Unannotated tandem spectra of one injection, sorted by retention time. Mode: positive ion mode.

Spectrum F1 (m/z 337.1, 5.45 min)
100.0 76
170.0 129
198.9 66
202.5 66
219.2 89
224.0 125
240.1 96
241.1 92
257.2 63
263.2 66
268.8 99
276.9 63
297.5 79
299.1 69
299.2 59
305.6 76
307.0 69
313.2 79
318.1 79
320.8 76
326.9 76
331.2 86
336.9 69
337.1 102
337.1 999
337.2 56
337.2 59

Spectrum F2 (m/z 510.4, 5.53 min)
135.1 91
141.2 87
142.0 999
173.1 114
175.2 121
204.0 77
215.1 87
257.2 87
356.0 74
369.3 272
370.2 87
370.4 205
385.0 87
397.9 81
407.1 108
408.9 101
420.9 91
441.0 84
441.2 128
450.9 77
460.0 114
468.1 77
470.0 114
484.6 98
488.8 84
498.6 91
508.3 118
510.4 185

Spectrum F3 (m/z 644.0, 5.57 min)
89.1 67
117.1 60
127.2 65
215.0 67
229.0 88
229.1 63
232.0 60
237.2 56
245.1 100
280.5 77
312.9 91
367.0 58
368.0 63
400.0 70
411.2 58
453.1 65
513.5 79
539.0 72
545.2 77
557.7 86
566.5 58
578.9 63
589.0 58
602.5 65
602.8 67
608.2 77
643.9 95
644.0 999

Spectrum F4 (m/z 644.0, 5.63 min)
89.1 44
171.0 44
194.1 55
231.0 51
248.0 34
281.0 64
297.6 37
318.8 40
331.0 40
344.0 42
378.8 34
421.3 38
432.6 37
447.8 34
457.0 41
491.9 34
503.1 41
515.4 34
557.0 37
562.0 35
570.5 41
595.1 45
602.0 37
613.5 59
614.4 35
641.0 92
643.9 134
644.0 999

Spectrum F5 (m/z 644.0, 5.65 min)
101.1 77
165.0 53
165.1 61
178.9 63
201.2 77
238.9 53
259.0 79
281.0 116
294.0 63
316.9 58
317.1 63
346.0 69
357.6 53
399.6 71
451.5 61
459.0 53
465.2 53
494.3 79
512.5 82
542.0 53
571.1 63
573.0 66
584.0 55
584.7 58
602.0 85
611.0 100
629.3 77
644.0 999

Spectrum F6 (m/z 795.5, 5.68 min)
176.1 36
184.1 37
185.0 26
250.9 21
288.9 25
337.2 29
340.2 29
351.9 21
367.1 30
374.0 31
417.3 25
429.0 24
438.0 26
517.8 22
520.0 22
622.1 25
649.1 27
687.1 23
710.5 22
715.0 22
716.4 25
723.6 24
737.8 27
751.0 27
765.0 26
770.0 27
771.0 23
795.5 999

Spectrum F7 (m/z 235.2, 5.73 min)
98.0 51
133.1 74
171.0 59
176.0 69
192.3 80
207.0 69
211.9 49
212.1 72
213.0 62
213.9 44
214.1 74
215.3 74
221.1 72
223.9 59
235.2 999

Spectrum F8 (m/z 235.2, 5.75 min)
81.3 39
125.0 58
146.1 73
155.5 75
173.0 49
175.0 49
179.1 87
186.1 39
190.8 41
210.8 102
210.9 41
217.0 46
220.0 68
222.1 83
224.5 58
229.9 44
230.0 53
231.9 44
235.2 999

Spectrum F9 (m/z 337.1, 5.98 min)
91.0 100
173.0 61
184.1 97
199.1 55
199.1 76
200.9 85
216.0 61
219.0 70
228.0 109
237.1 49
240.1 73
263.0 64
269.9 61
270.0 64
284.9 52
290.9 52
296.9 58
303.1 52
309.2 52
313.2 49
315.5 125
335.2 140
336.9 73
337.0 58
337.0 125
337.1 999
337.2 49

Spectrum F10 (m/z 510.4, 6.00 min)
95.1 31
121.0 50
133.1 50
142.0 999
161.1 51
175.2 36
176.0 46
202.9 33
244.1 48
250.9 33
281.1 33
337.3 32
361.4 50
369.4 293
369.6 31
370.2 32
370.4 104
386.3 41
428.4 33
438.0 33
447.2 42
457.5 42
467.9 32
488.0 52
496.5 45
499.6 41
507.3 39
510.4 111

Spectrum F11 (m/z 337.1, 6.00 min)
93.1 100
180.1 82
189.0 100
189.0 168
193.0 62
217.0 76
219.0 65
237.0 65
239.0 55
245.1 89
254.7 86
263.2 96
269.0 72
276.9 69
281.0 89
299.4 55
301.8 58
308.1 96
309.1 58
332.0 65
333.9 82
335.1 55
335.2 69
337.0 58
337.1 999
337.2 148

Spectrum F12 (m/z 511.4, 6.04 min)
93.1 65
104.1 150
111.0 76
120.1 65
123.1 108
138.1 63
142.0 999
143.0 72
161.1 137
168.1 58
175.2 88
184.1 61
185.1 81
187.2 110
189.0 76
228.1 72
305.0 72
329.2 61
338.1 70
344.8 74
369.4 492
370.4 101
370.5 67
407.2 76
460.1 63
482.1 94
489.0 67
489.6 63

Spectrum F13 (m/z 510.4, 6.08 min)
105.0 97
105.2 90
142.0 999
144.2 83
147.1 118
149.1 114
161.1 83
168.1 86
176.2 90
229.2 86
232.9 83
233.1 138
237.9 107
245.1 121
250.3 114
261.2 90
313.3 200
322.9 90
348.0 90
351.7 86
368.4 83
369.4 325
446.0 152
446.8 114
469.3 90
472.9 86
488.0 97
510.4 166

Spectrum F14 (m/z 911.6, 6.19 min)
149.1 84
232.0 68
239.0 58
280.9 75
289.2 62
311.2 97
312.9 65
344.1 62
345.0 58
364.1 94
370.9 71
427.1 101
430.1 84
434.1 55
436.1 75
455.2 75
472.8 84
476.0 71
538.7 65
552.9 75
658.8 110
672.0 68
812.6 68
830.4 75
849.9 62
860.8 58
879.5 104
911.6 999

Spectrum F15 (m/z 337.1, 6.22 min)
107.0 47
159.5 60
191.0 54
210.9 47
226.5 67
235.0 49
239.0 38
246.8 65
266.9 47
282.9 42
295.0 71
306.2 45
312.1 112
316.6 54
318.2 62
337.0 60
337.1 999
337.2 47

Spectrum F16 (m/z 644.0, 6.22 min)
138.5 70
199.0 125
214.9 91
215.1 79
260.9 73
299.9 70
313.1 91
374.7 88
375.2 76
383.2 82
386.3 61
400.2 85
407.8 85
442.0 64
442.8 76
457.8 88
461.2 76
464.2 91
508.5 61
511.2 64
571.6 88
613.0 61
622.0 134
629.4 70
640.4 73
642.0 61
642.4 67
644.0 999

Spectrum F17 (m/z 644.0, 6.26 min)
100.0 54
183.2 83
188.1 83
198.0 52
207.5 71
243.0 59
252.6 83
263.1 61
277.1 74
288.9 52
314.3 64
331.0 69
343.1 64
365.9 128
427.6 61
434.7 69
490.8 61
508.5 52
575.7 54
581.8 56
581.8 79
592.4 71
612.3 54
625.1 79
631.3 64
641.5 56
642.3 61
644.0 999

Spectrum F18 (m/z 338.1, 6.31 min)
102.0 716
121.1 300
125.1 550
211.2 483
235.2 266
239.0 599
276.6 483
298.3 433
299.1 399
331.2 999
338.1 466

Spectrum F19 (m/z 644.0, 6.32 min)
130.1 59
134.1 59
135.1 52
178.1 70
284.1 63
285.9 50
288.9 55
292.1 48
317.1 66
333.0 55
365.9 48
370.4 68
426.9 55
476.3 55
480.8 61
492.6 68
513.0 74
553.7 63
554.9 68
582.8 52
583.0 50
600.2 57
606.5 52
622.0 59
633.0 50
641.0 52
641.5 87
644.0 999

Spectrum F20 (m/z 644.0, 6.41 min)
252.3 72
254.1 62
308.5 67
317.1 90
341.9 51
354.5 93
361.0 64
374.0 59
443.9 51
448.3 57
482.8 72
498.8 62
506.0 57
506.3 51
536.6 57
562.0 54
577.9 64
582.8 77
583.2 54
586.4 93
590.8 88
591.3 59
602.2 70
624.0 57
641.0 111
641.9 64
643.9 108
644.0 999

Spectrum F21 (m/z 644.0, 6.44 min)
131.0 96
146.1 84
207.0 87
226.1 93
232.9 65
235.6 59
236.7 59
256.0 71
281.0 65
318.3 87
337.1 77
361.9 71
393.2 68
395.4 77
398.0 71
426.9 80
438.7 80
497.2 74
553.8 65
574.5 118
578.9 65
585.1 68
602.0 62
604.8 62
623.0 77
638.0 68
643.9 105
644.0 999

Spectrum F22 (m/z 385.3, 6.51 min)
154.0 50
154.9 77
170.1 103
179.1 71
234.1 50
270.9 59
281.5 65
311.5 47
316.2 50
318.5 97
318.8 47
339.0 62
340.2 68
349.5 80
357.2 50
360.9 71
371.2 74
377.0 50
385.1 74
385.2 91
385.2 53
385.3 999

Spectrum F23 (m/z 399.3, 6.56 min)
155.1 93
156.0 100
187.0 97
196.0 93
262.9 90
264.3 80
281.9 118
296.3 176
337.1 118
343.2 97
354.2 100
356.1 86
357.2 80
357.5 93
368.2 86
377.0 121
377.5 83
378.0 86
378.0 80
378.7 93
379.7 97
380.7 111
397.4 93
397.7 104
399.1 93
399.2 107
399.3 121
399.3 999

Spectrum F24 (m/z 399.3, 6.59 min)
135.0 69
159.0 53
163.1 53
176.0 53
184.1 81
203.0 55
224.2 58
227.9 53
245.7 71
262.1 53
270.1 51
337.1 58
357.0 69
357.0 55
358.0 124
359.2 71
366.5 69
367.0 157
368.2 60
368.7 78
369.0 78
371.2 62
377.0 64
377.3 110
377.5 94
380.3 55
399.2 58
399.3 999

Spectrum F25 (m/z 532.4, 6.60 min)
133.1 256
135.1 347
149.1 264
164.0 272
277.1 264
282.3 198
293.0 215
302.5 256
303.0 140
341.3 149
352.1 140
369.4 190
370.1 198
406.1 215
425.0 330
428.9 206
439.2 206
453.3 190
457.5 173
485.0 198
489.0 198
489.0 165
491.2 149
493.6 182
517.9 157
529.2 165
530.3 198
532.4 999

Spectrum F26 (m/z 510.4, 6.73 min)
81.1 41
119.1 25
133.1 34
135.1 24
136.1 23
142.0 999
143.0 58
147.1 49
155.0 33
161.1 27
175.2 23
179.2 36
214.9 25
287.3 31
327.2 25
341.3 40
369.3 368
370.4 106
371.2 26
371.4 47
455.3 29
464.8 24
500.5 27
507.3 45
508.3 49
510.2 26
510.3 27
510.4 24

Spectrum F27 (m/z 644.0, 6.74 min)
147.1 50
151.3 91
159.0 71
197.0 62
229.2 62
244.9 62
248.3 85
251.9 50
280.0 82
284.9 79
298.9 59
329.0 53
366.2 59
384.2 120
394.0 76
416.3 73
430.0 65
477.8 62
546.0 73
548.8 62
551.1 59
554.3 62
593.2 53
600.3 68
630.6 68
638.9 88
643.6 65
644.0 999

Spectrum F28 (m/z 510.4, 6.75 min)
89.5 82
119.1 64
123.1 187
133.1 108
135.1 59
142.0 999
145.1 120
147.1 59
162.0 67
165.2 61
175.2 131
178.9 102
214.1 72
226.1 64
227.2 59
241.0 110
247.2 64
249.2 67
258.2 56
260.2 56
321.1 59
343.2 67
369.4 904
370.4 177
374.6 59
411.2 56
507.3 59
510.4 105

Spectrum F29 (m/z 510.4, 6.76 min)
107.1 51
127.1 63
135.1 129
142.0 61
142.0 999
143.0 100
147.1 256
149.1 57
154.7 57
155.0 74
161.1 72
167.1 55
175.2 65
207.2 49
217.1 68
217.2 137
340.8 51
369.4 602
370.3 59
370.4 289
371.3 49
433.1 51
444.2 51
464.2 49
471.1 53
478.6 47
492.0 47
493.3 70

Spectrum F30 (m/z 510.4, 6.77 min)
98.1 49
106.1 45
111.1 66
123.1 93
135.1 64
142.0 999
147.1 186
179.2 54
193.2 58
195.0 107
203.2 80
233.2 83
247.2 52
249.3 47
256.4 62
259.3 50
273.3 81
285.1 45
325.3 56
369.3 68
369.4 574
370.4 433
420.2 45
443.1 81
444.9 45
464.7 47
507.8 70
508.3 50

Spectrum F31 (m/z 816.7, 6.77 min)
125.0 26
184.0 39
184.1 999
185.1 28
211.5 32
247.0 25
304.7 28
314.9 36
368.0 28
473.7 33
503.1 57
512.2 48
518.0 30
545.8 43
552.5 60
554.5 46
595.7 32
623.2 28
638.6 37
646.3 28
668.4 30
776.5 33
794.5 26
813.6 30
813.7 83
814.6 40
814.7 28
816.7 109

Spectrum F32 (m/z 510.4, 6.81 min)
89.1 43
115.1 65
119.1 105
135.1 82
142.0 999
147.1 103
148.1 37
149.1 47
161.1 60
173.1 67
175.1 39
190.1 37
201.2 62
205.2 49
207.2 46
241.2 46
243.2 40
311.0 39
325.3 47
368.6 67
369.4 463
370.3 49
370.4 160
370.6 42
371.4 44
445.1 40
461.2 43
498.8 37

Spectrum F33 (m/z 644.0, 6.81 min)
144.9 76
179.0 76
180.0 76
203.0 95
234.9 89
235.1 59
236.9 145
250.0 105
262.0 66
264.3 125
281.0 85
287.0 59
288.9 76
306.8 59
341.0 69
345.0 59
366.3 79
383.6 89
465.3 76
505.8 59
508.5 59
512.8 69
531.1 66
540.7 69
586.5 79
591.6 59
641.3 76
644.0 999

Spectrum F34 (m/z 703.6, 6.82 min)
125.0 40
184.1 999
185.1 46
208.2 40
214.9 49
223.1 40
276.1 39
363.1 67
366.4 39
403.0 37
453.9 37
457.2 40
534.6 56
547.2 46
550.1 49
563.5 51
566.5 69
570.3 46
571.9 40
641.4 46
644.0 79
644.0 76
655.9 53
665.2 47
701.5 42
701.5 55
703.4 53
703.6 431

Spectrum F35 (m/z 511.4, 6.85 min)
81.0 47
85.1 47
88.0 47
89.0 60
99.0 68
107.1 53
109.1 47
133.1 47
141.0 49
142.0 999
147.1 57
175.1 168
216.2 60
245.9 62
253.2 51
259.2 46
273.3 47
318.3 53
322.3 62
325.3 57
340.3 49
354.2 53
369.3 511
370.4 106
395.8 47
480.3 49
499.3 49
509.3 71

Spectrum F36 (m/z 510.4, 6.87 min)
97.1 75
121.1 36
123.1 68
133.1 36
133.1 51
142.0 46
142.0 999
143.0 33
145.1 50
147.1 114
155.0 39
161.1 81
177.2 31
189.2 81
195.0 38
219.2 38
241.2 44
287.3 60
339.3 47
369.3 343
370.4 57
370.4 44
387.2 36
401.2 35
420.1 36
478.3 35
486.2 33
507.3 47

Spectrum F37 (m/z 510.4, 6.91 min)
79.1 39
109.1 46
111.1 42
121.1 42
125.1 31
127.1 28
135.0 30
142.0 999
144.1 35
147.1 67
149.1 31
161.1 83
219.2 40
231.2 30
233.2 36
247.2 48
260.2 29
288.8 34
341.3 31
349.2 31
369.4 467
370.4 165
371.4 39
417.2 37
452.8 55
490.4 39
507.3 36
510.3 55

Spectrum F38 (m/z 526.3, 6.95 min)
88.0 271
90.1 58
104.1 149
106.1 88
159.1 91
173.0 73
184.1 143
191.0 70
204.1 140
339.3 122
340.3 88
341.0 85
341.3 999
342.3 137
352.0 79
369.5 73
421.2 67
421.3 73
422.3 76
442.2 58
443.1 67
453.8 61
468.0 61
502.1 79
508.3 73
508.3 64
524.4 67
526.3 94

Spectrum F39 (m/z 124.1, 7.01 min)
84.0 73
85.0 73
91.0 96
124.0 169
124.1 109
124.1 999

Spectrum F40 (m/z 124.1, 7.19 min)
81.1 50
83.1 93
124.0 141
124.1 999

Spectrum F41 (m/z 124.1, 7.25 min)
79.1 74
84.0 47
117.0 34
124.1 999

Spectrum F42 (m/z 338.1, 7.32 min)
81.0 120
129.1 126
169.0 120
203.1 217
213.0 199
232.9 102
268.9 132
273.0 108
277.8 150
336.0 108
338.1 999

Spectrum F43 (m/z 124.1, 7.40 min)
79.1 71
83.1 79
124.0 54
124.1 999

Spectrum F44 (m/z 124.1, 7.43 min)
83.1 61
124.0 54
124.1 181
124.1 999

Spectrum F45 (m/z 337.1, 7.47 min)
83.1 82
123.1 46
135.0 55
139.2 48
162.9 60
165.1 55
185.1 68
265.3 70
267.6 94
269.0 48
274.8 43
279.1 51
289.1 53
295.1 41
296.1 46
296.4 58
297.0 48
313.2 89
321.2 39
331.2 150
335.2 53
337.1 999
337.3 65

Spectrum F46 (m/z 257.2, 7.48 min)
82.9 45
83.1 42
83.1 72
88.0 49
89.1 65
95.1 114
97.1 107
97.1 65
101.1 36
115.1 47
122.1 54
125.1 92
135.1 47
140.9 87
143.1 51
145.1 42
163.1 56
173.1 54
176.1 47
187.1 45
216.1 58
219.2 42
221.0 54
235.9 54
240.3 72
257.1 83
257.2 45
257.3 999

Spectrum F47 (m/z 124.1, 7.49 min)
84.0 51
117.0 73
124.1 999

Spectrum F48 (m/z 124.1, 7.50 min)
117.0 115
124.1 999
124.1 59

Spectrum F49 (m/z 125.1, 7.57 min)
83.1 250
85.0 259
125.1 999

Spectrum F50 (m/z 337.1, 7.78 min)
113.5 126
172.1 112
205.0 79
230.9 53
237.1 96
255.1 99
309.2 99
337.1 999

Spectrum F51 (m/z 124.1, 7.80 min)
85.0 50
96.1 64
117.0 33
124.0 62
124.1 35
124.1 999

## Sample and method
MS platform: impact
Study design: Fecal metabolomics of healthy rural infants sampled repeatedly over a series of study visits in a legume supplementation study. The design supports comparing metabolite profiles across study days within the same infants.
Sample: run type: blank; method: C18 reverse phase, ESI positive, Maxis Impact HD
Title: Malawi Legume Study
